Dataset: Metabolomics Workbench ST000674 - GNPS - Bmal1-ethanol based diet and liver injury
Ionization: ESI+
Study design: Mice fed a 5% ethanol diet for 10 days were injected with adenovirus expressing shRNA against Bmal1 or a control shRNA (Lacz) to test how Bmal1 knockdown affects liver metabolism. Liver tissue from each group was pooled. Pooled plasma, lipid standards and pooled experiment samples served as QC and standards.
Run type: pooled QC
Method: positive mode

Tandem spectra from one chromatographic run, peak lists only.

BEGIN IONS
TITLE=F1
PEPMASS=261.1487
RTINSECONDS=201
98.9751 999
99.9804 566
141.0026 353
159.9985 282
160.0365 282
140.0023 176
159.0306 141
141.0382 133
201.0717 105
160.0494 94
END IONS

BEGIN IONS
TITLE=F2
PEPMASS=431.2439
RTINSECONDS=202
431.2420 999
401.2301 14
END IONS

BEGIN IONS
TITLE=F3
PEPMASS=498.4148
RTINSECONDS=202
463.3764 999
445.3669 555
372.9704 165
177.0930 121
427.3592 99
385.0155 72
498.4215 66
435.3798 59
403.3560 54
463.1119 49
END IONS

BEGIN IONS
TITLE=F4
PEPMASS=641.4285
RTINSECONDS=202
219.1737 999
641.4233 676
624.3968 42
END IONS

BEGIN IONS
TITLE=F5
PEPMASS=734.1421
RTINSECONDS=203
616.1810 999
638.1564 739
734.1489 614
674.2244 222
594.1719 122
521.1391 59
498.1473 53
656.1870 38
END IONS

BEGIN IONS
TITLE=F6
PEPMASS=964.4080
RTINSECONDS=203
964.4138 999
654.1283 430
638.1589 89
610.1525 70
672.1490 55
654.0924 36
617.1854 18
616.1901 17
END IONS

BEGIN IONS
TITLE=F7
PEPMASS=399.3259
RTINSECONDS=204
399.3228 999
299.1622 879
199.0723 552
381.3214 299
338.9701 266
59.0653 233
354.3375 222
382.3422 115
381.3059 115
101.0963 96
END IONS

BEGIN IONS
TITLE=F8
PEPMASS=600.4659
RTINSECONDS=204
600.4606 999
415.2543 181
177.0909 121
133.0850 35
583.3951 27
541.3203 26
583.4088 22
133.0650 17
583.4421 16
89.0615 15
END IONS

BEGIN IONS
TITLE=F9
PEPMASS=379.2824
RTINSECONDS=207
379.2816 999
214.9517 138
258.9756 97
362.2218 66
296.1595 60
319.1454 46
212.1199 38
194.0934 12
103.1300 9
END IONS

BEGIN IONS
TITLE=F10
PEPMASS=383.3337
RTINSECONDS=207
383.3335 999
323.2234 163
365.3191 123
157.1131 54
325.2900 52
322.9895 43
366.3163 37
334.2791 35
324.2933 34
59.0654 28
END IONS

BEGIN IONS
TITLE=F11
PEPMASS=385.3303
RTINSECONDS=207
385.3344 999
59.0639 112
324.3155 53
123.0860 33
149.1288 18
83.0880 14
55.0624 6
END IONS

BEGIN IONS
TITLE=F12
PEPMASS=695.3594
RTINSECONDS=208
695.3612 999
635.1793 234
580.5292 134
635.1974 103
665.1916 70
665.2061 56
635.3315 55
580.5538 13
END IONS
